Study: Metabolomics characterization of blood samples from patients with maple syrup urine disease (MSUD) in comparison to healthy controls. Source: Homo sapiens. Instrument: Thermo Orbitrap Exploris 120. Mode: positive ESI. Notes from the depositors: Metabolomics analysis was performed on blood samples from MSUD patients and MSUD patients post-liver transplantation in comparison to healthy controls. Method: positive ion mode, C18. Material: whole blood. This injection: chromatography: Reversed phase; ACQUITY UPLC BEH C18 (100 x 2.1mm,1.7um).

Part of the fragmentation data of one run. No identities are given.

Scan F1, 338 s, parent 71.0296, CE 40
m/z	intensité
71.029	100.0
68.712	3.2
63.023	3.5
62.525	6.1
62.024	37.4
57.058	12.4
56.854	4.0
55.055	31.6

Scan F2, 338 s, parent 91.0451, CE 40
m/z	intensité
88.937	8.7
82.014	100.0
80.036	18.1
73.047	80.0
72.028	9.8
71.030	60.9
70.998	12.1
66.022	19.1
65.040	27.6
62.024	15.1
56.965	35.5

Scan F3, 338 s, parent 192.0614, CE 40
m/z	intensité
182.958	10.9
181.959	4.0
181.032	4.3
173.977	3.2
170.066	13.6
151.033	4.9
147.073	3.2
147.049	11.0
146.028	6.2
129.020	15.1
128.019	100.0
111.010	5.1
110.009	42.1
108.914	3.5
107.001	7.3
105.070	2.9
105.003	5.9
100.024	14.9
92.102	2.9
90.903	3.6
88.990	11.4
86.993	18.3
82.014	24.6
70.980	5.0
69.984	5.1
68.983	33.5

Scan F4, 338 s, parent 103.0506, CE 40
m/z	intensité
103.054	3.9
101.026	4.7
100.025	37.2
83.015	3.8
82.014	30.6
80.035	7.1
71.030	100.0
62.024	37.7
61.085	3.0
60.081	4.0
58.066	2.0

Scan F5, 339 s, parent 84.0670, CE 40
m/z	intensité
81.033	4.5
72.028	100.0
63.023	41.0
56.058	2.9
56.050	3.2
53.003	3.2

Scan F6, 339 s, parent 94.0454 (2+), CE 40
m/z	intensité
100.024	8.5
82.537	2.1
82.014	11.5
80.035	2.1
72.028	14.5
71.530	17.6
71.030	100.0
63.023	8.5
62.525	11.5
62.024	64.6
53.019	2.1

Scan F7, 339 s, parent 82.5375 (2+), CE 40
m/z	intensité
100.024	11.4
80.035	2.8
72.028	13.6
71.530	17.9
71.030	100.0
63.023	8.4
62.525	11.1
62.024	63.8
55.055	10.2
53.019	2.3

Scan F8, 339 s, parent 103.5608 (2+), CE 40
m/z	intensité
118.035	4.6
102.022	3.9
101.025	6.0
100.025	34.0
84.012	3.4
83.015	4.4
82.537	5.0
82.014	32.1
80.535	3.5
80.035	8.3
73.532	2.1
72.028	12.9
71.530	17.7
71.030	100.0
63.023	4.5
62.525	6.9
62.024	38.6
61.085	3.5
60.082	4.2
58.066	2.2

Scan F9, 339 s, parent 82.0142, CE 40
m/z	intensité
82.014	17.7
80.035	2.6
71.030	100.0
62.024	63.5
55.055	7.4
53.019	2.4

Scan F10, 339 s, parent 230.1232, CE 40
m/z	intensité
207.976	4.8
190.989	10.2
171.068	5.3
170.066	20.1
165.062	10.5
164.991	8.9
148.052	15.3
147.050	83.8
147.010	5.4
143.025	4.1
139.910	4.9
129.041	15.6
128.019	45.8
110.008	23.0
106.005	6.9
105.003	49.3
100.025	5.3
87.994	10.8
86.993	100.0
68.983	51.7

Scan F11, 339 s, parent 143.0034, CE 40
m/z	intensité
137.998	42.1
137.047	4.4
136.051	4.0
120.989	11.7
120.056	4.3
119.988	100.0
119.037	14.2
118.107	4.8
118.041	13.6
102.022	16.7
101.977	43.9
101.026	20.7
100.025	4.2
93.008	3.6
92.994	3.5
84.011	9.1
83.015	10.3
79.006	6.8
78.010	4.0
61.952	5.3
60.996	19.8
60.951	56.3
59.999	15.9
58.998	7.6
58.066	4.5
55.055	4.4

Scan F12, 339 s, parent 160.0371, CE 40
m/z	intensité
140.055	9.0
137.998	12.3
137.067	10.9
137.023	8.0
136.001	18.9
135.050	9.5
133.065	13.9
133.034	7.8
128.019	13.6
119.988	28.6
119.055	27.1
119.037	8.5
118.992	18.4
118.040	12.8
117.991	69.5
117.040	39.0
101.977	16.8
100.981	10.1
100.024	33.7
99.980	33.4
99.029	16.9
94.975	19.2
82.014	28.6
77.965	10.7
77.009	12.6
76.964	100.0
58.998	58.7
58.954	46.3

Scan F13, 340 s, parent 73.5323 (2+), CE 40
m/z	intensité
101.025	2.3
100.025	19.0
91.058	3.1
83.015	2.2
82.014	19.1
80.035	4.5
72.028	12.9
71.530	18.2
71.030	100.0
63.023	5.6
62.525	6.6
62.024	45.8
56.050	2.3
55.055	4.5

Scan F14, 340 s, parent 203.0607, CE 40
m/z	intensité
192.986	29.3
180.959	20.1
180.044	12.1
175.082	7.7
174.977	11.3
164.992	11.1
162.034	14.9
157.069	7.3
157.038	15.1
157.033	14.6
143.003	7.9
139.019	20.7
137.998	34.3
136.997	9.6
120.989	12.6
119.988	100.0
118.987	9.1
118.040	7.8
117.040	22.4
101.977	49.4
100.975	9.5
99.030	11.3
96.972	12.3
82.014	9.0
78.961	62.7
60.951	35.9
59.999	7.9
58.999	10.8

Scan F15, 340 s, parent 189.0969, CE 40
m/z	intensité
165.061	5.3
148.051	6.2
147.050	35.0
129.040	4.3
123.014	4.7
106.004	10.2
105.003	75.1
87.994	11.3
86.993	100.0
69.983	6.6
68.983	53.0

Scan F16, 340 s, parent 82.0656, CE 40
m/z	intensité
80.035	2.6
71.030	100.0
62.024	60.4
55.055	8.3
53.019	2.5

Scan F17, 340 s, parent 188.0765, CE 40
m/z	intensité
165.062	5.7
147.050	42.4
146.060	4.8
146.030	5.8
129.040	4.9
128.019	14.7
123.014	4.3
118.065	2.6
118.035	2.1
110.008	6.2
105.003	76.7
100.024	3.0
87.994	2.3
86.993	100.0
68.983	51.2

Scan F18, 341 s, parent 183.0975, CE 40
m/z	intensité
162.993	8.4
158.066	6.4
142.071	8.3
141.959	10.4
140.055	18.7
139.031	6.6
137.998	8.9
137.066	8.5
135.050	6.9
134.999	6.4
119.987	32.2
119.055	21.6
118.992	11.2
118.035	10.9
117.040	39.2
113.964	37.9
106.038	6.7
105.034	100.0
101.977	15.1
101.026	7.7
100.024	61.2
99.029	18.2
97.969	8.3
83.015	5.6
82.014	48.6
60.951	7.8
58.998	28.2
56.943	9.4

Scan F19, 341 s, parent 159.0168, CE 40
m/z	intensité
157.071	3.2
155.033	4.6
140.056	7.1
137.066	6.3
137.022	5.3
137.001	3.3
136.001	32.0
135.050	11.5
131.085	3.3
131.056	2.8
119.055	15.0
119.037	4.3
118.992	7.8
118.041	8.4
117.990	100.0
117.040	53.1
117.009	2.8
113.964	3.4
100.982	4.1
100.024	24.4
99.980	48.7
99.029	19.1
94.975	13.1
82.014	18.6
77.009	5.7
76.964	59.7
58.998	25.0
58.954	42.0

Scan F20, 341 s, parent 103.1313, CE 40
m/z	intensité
103.131	12.3
101.025	4.0
100.025	32.3
83.015	3.3
82.014	36.5
80.035	7.6
71.029	100.0
62.024	37.0
61.085	4.6
60.081	4.7

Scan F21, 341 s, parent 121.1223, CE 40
m/z	intensité
107.074	73.3
104.058	67.8
93.070	100.0
91.054	51.5
79.054	46.9
65.039	87.5

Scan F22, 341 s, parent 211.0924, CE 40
m/z	intensité
192.943	8.3
182.957	7.6
182.108	4.1
170.067	12.7
165.061	9.6
164.990	3.1
164.948	3.8
151.035	3.3
148.051	5.8
147.050	56.4
147.007	3.5
146.029	6.0
129.039	5.4
129.021	10.4
128.019	100.0
111.011	3.6
110.009	41.2
106.005	3.9
105.003	35.4
100.024	10.2
87.994	7.4
86.993	71.4
82.014	21.9
70.066	4.7
69.983	5.4
68.983	55.0
65.006	2.6
59.050	4.5

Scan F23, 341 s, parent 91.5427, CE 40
m/z	intensité
84.012	11.9
83.015	17.9
82.014	100.0
80.095	8.0
80.036	23.4
73.047	59.1
72.029	8.3
71.030	44.7
70.999	7.8
66.022	17.3
65.039	30.5
62.024	21.2
59.050	7.7

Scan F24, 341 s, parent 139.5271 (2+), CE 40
m/z	intensité
181.156	3.6
136.001	4.7
135.050	24.3
128.020	6.7
117.990	19.7
117.040	100.0
117.010	5.1
116.972	5.7
116.012	3.4
110.008	2.9
100.025	10.8
99.980	7.6
99.029	32.1
82.014	6.7
69.034	5.2
58.954	8.7
56.072	2.7
50.053	2.5

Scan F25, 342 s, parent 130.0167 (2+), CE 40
m/z	intensité
233.056	5.4
152.150	5.6
130.018	12.6
128.019	34.0
112.077	9.3
110.009	10.3
107.058	23.6
107.002	15.3
106.005	11.6
105.005	9.3
103.055	6.1
102.022	6.4
100.025	16.5
98.053	12.9
89.116	6.8
88.991	29.8
88.112	100.0
87.994	23.0
86.993	18.1
85.053	8.4
84.081	23.4
84.045	36.5
84.011	10.6
82.014	19.3
73.298	5.6
70.980	33.1
69.984	20.2
68.983	22.3

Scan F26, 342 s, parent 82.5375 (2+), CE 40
m/z	intensité
100.024	12.0
80.035	2.8
72.028	14.2
71.530	18.4
71.030	100.0
63.023	6.5
62.525	9.3
62.024	57.9
55.055	8.5

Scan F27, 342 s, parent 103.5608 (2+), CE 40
m/z	intensité
118.035	5.3
102.022	4.7
101.025	5.5
100.025	34.4
84.012	4.0
83.015	3.7
82.537	4.0
82.014	30.9
80.535	2.8
80.035	7.0
73.532	2.8
72.028	13.1
71.530	18.0
71.030	100.0
63.023	5.0
62.948	2.2
62.525	7.4
62.024	39.0
61.084	4.1
60.081	3.6

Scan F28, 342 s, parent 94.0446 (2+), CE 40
m/z	intensité
100.025	7.3
84.012	2.4
83.015	2.2
82.537	2.3
82.014	15.4
73.532	2.1
72.028	19.1
71.530	20.0
71.030	100.0
63.023	13.9
62.525	14.6
62.024	75.3
53.019	2.9

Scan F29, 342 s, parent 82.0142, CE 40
m/z	intensité
82.014	17.7
80.035	2.8
71.030	100.0
62.024	62.8
55.055	7.6
53.019	2.1

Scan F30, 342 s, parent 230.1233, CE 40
m/z	intensité
207.976	6.8
207.038	5.6
203.111	6.8
202.026	5.6
190.988	6.1
183.957	6.4
170.066	22.8
165.060	19.2
164.990	7.0
159.087	6.9
148.052	15.0
147.050	94.2
136.999	6.2
129.040	14.5
129.020	7.7
128.019	49.0
110.009	27.8
105.003	58.1
87.994	13.5
86.993	100.0
82.014	9.5
69.984	10.2
68.983	53.2

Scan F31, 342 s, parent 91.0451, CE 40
m/z	intensité
82.014	100.0
80.036	21.8
79.932	10.5
73.047	85.9
71.029	77.5
68.070	10.7
66.022	13.8
65.039	21.7
62.024	24.7
56.965	24.8

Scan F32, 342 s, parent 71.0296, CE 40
m/z	intensité
71.030	100.0
63.024	3.4
62.525	5.6
62.024	40.3
57.058	9.6
55.055	30.9
55.019	2.8

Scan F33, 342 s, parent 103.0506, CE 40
m/z	intensité
103.054	2.9
101.026	4.0
100.024	33.7
83.015	3.2
82.014	30.8
80.035	6.9
71.030	100.0
62.024	37.6
61.084	3.5
60.081	4.1

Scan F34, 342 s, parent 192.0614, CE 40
m/z	intensité
182.958	10.7
181.961	3.9
181.034	2.6
170.067	11.5
164.948	2.9
151.034	3.5
147.051	9.4
146.030	7.0
131.930	2.7
129.040	3.2
129.020	14.3
128.040	6.0
128.019	100.0
119.152	2.4
111.010	3.9
110.009	41.6
107.001	5.4
100.025	14.1
88.991	9.7
86.993	16.0
83.016	3.1
82.014	28.0
70.980	6.7
69.984	3.4
68.983	31.2
57.071	3.0

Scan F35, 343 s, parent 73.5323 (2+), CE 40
m/z	intensité
101.026	2.6
100.024	18.7
91.058	2.7
83.015	2.4
82.014	17.9
80.035	4.2
72.028	13.3
71.530	17.6
71.030	100.0
63.023	3.6
62.525	6.4
62.024	41.7
55.055	4.7

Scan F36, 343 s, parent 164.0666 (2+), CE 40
m/z	intensité
182.956	3.1
147.050	6.6
142.035	5.9
141.552	9.6
141.051	4.8
140.055	4.7
136.047	3.0
135.050	6.4
132.548	2.5
130.045	2.7
124.024	3.2
123.041	7.3
121.987	3.4
119.019	4.3
118.035	16.1
117.040	28.4
105.003	10.0
101.025	10.6
101.009	4.5
100.024	100.0
99.029	13.0
98.969	2.5
86.993	12.6
83.015	10.3
82.014	73.0
80.958	8.1
68.982	4.9
62.949	3.8

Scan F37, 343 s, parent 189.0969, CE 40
m/z	intensité
165.061	6.0
148.051	6.8
147.050	34.3
129.040	3.4
123.991	2.4
123.013	4.9
106.004	9.3
105.003	74.3
87.994	11.5
86.993	100.0
69.983	6.1
68.983	51.7

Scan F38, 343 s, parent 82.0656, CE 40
m/z	intensité
80.035	2.7
71.030	100.0
62.024	62.5
55.055	9.7
53.019	2.3

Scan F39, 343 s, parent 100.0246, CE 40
m/z	intensité
100.025	28.0
83.015	2.7
82.014	22.1
69.035	2.3
59.955	9.2
59.050	4.4
58.998	5.5
58.954	100.0
58.066	3.9
58.029	3.8
55.055	5.9

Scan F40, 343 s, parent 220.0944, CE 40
m/z	intensité
205.159	11.0
202.970	24.2
201.973	21.4
197.078	10.8
192.986	19.7
191.990	24.4
179.070	6.0
178.047	14.9
174.977	9.3
173.979	7.8
164.992	7.6
163.996	6.5
160.037	14.2
155.969	7.3
155.032	38.9
145.985	5.8
138.024	5.4
137.021	44.2
137.000	6.6
136.001	18.5
118.989	7.8
117.990	55.4
117.039	5.6
99.980	33.3
94.975	14.8
77.965	7.2
76.964	100.0
58.954	19.9

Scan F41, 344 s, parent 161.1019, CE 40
m/z	intensité
157.071	13.8
137.998	34.6
135.050	9.3
133.065	19.9
133.035	13.1
128.019	30.5
119.988	100.0
119.056	13.3
119.037	18.5
118.992	16.1
118.041	9.2
117.040	38.5
110.009	12.6
102.022	8.5
101.977	50.7
101.026	14.8
100.025	7.8
99.030	14.2
96.972	14.7
78.962	68.3
77.965	20.7
77.009	12.2
76.964	8.6
60.996	9.9
60.951	45.2
59.999	12.1
59.955	10.6
58.998	55.2

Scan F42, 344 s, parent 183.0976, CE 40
m/z	intensité
162.993	9.9
158.067	7.0
142.071	12.5
141.958	15.3
140.055	24.5
137.997	10.6
137.066	10.9
135.050	9.0
134.998	8.6
119.987	39.1
119.055	27.9
118.992	11.6
118.036	12.9
117.040	51.4
116.988	9.0
113.964	43.6
105.034	100.0
101.977	22.0
101.026	10.5
100.981	8.1
100.024	73.1
99.029	22.3
97.969	11.3
82.014	60.4
77.039	6.7
60.951	11.0
58.998	35.0
56.943	10.1

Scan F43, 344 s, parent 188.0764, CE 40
m/z	intensité
165.061	6.4
147.050	40.9
146.060	5.1
146.030	5.7
129.040	4.7
129.020	2.1
128.019	10.7
123.014	4.3
118.065	3.0
110.009	5.1
105.003	71.9
100.024	3.5
86.993	100.0
82.014	2.6
68.983	50.4

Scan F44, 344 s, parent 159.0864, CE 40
m/z	intensité
157.071	2.5
155.032	5.7
141.007	2.4
140.055	4.7
137.066	4.9
137.023	4.9
137.001	3.6
136.001	34.0
135.050	10.9
131.085	2.8
119.056	13.6
119.037	3.7
118.992	7.2
118.040	7.8
117.990	100.0
117.040	54.6
117.010	2.1
113.964	4.2
100.981	4.4
100.024	19.8
99.980	55.5
99.029	20.2
94.975	13.8
82.014	18.4
77.009	5.3
76.964	67.7
58.998	27.1
58.954	44.6

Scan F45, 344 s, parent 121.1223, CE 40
m/z	intensité
109.051	44.5
105.070	53.2
104.058	76.5
103.024	50.6
93.070	100.0
91.055	58.8
65.039	50.8

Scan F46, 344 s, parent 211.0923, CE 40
m/z	intensité
192.942	7.2
182.957	9.9
182.106	3.2
170.066	13.1
165.060	11.4
164.989	4.4
164.948	6.5
151.034	7.5
148.051	5.4
147.050	62.8
146.030	5.9
129.040	4.9
129.020	15.1
128.019	100.0
111.010	5.9
110.009	41.8
105.003	43.0
100.024	13.2
96.875	2.6
87.993	9.6
86.993	75.6
83.015	3.7
82.014	19.0
73.029	5.9
69.983	7.9
68.983	57.8
59.049	2.7

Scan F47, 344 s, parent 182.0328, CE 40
m/z	intensité
172.978	5.5
162.993	9.8
159.018	6.0
142.071	7.2
141.958	8.4
141.006	13.8
140.055	17.1
137.066	6.3
136.001	27.7
135.050	7.3
134.999	7.2
119.055	15.3
118.992	14.0
118.033	9.7
117.990	100.0
117.039	29.9
116.989	5.8
113.964	32.2
105.033	80.0
100.982	8.1
100.024	51.8
99.980	59.9
99.029	14.2
97.969	10.4
82.014	43.6
58.998	27.1
58.954	25.6
56.943	8.8

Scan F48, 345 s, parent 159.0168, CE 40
m/z	intensité
159.018	2.1
155.032	5.4
141.007	3.5
140.055	5.4
137.066	3.7
137.022	4.0
137.001	3.3
136.001	32.6
135.050	8.9
119.056	12.1
119.037	3.3
118.992	7.8
118.041	7.3
117.990	100.0
117.039	44.6
113.964	2.1
112.985	2.3
100.982	4.2
100.024	18.4
99.980	52.2
99.029	16.9
94.975	14.4
82.014	14.4
77.009	3.7
76.964	69.3
75.983	2.9
58.998	20.8
58.954	43.7

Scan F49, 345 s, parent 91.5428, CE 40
m/z	intensité
83.015	19.3
82.014	100.0
80.037	22.6
73.047	62.4
71.030	54.1
65.039	33.3
62.024	18.3

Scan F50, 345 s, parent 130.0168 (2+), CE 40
m/z	intensité
216.771	11.9
186.290	13.3
155.814	11.1
130.017	12.6
128.020	26.1
107.058	23.5
107.001	22.7
102.022	20.2
100.024	26.5
97.535	10.1
88.991	43.2
88.113	100.0
87.994	26.7
86.994	15.0
84.081	44.3
84.045	76.3
84.012	20.3
82.014	14.2
70.980	45.3
69.983	28.3
68.983	26.1
58.634	11.6

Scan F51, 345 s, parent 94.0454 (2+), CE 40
m/z	intensité
100.024	8.6
82.538	3.0
82.014	10.4
80.035	2.4
73.532	2.2
72.028	14.9
71.530	18.4
71.030	100.0
63.023	8.0
62.525	10.8
62.024	60.6
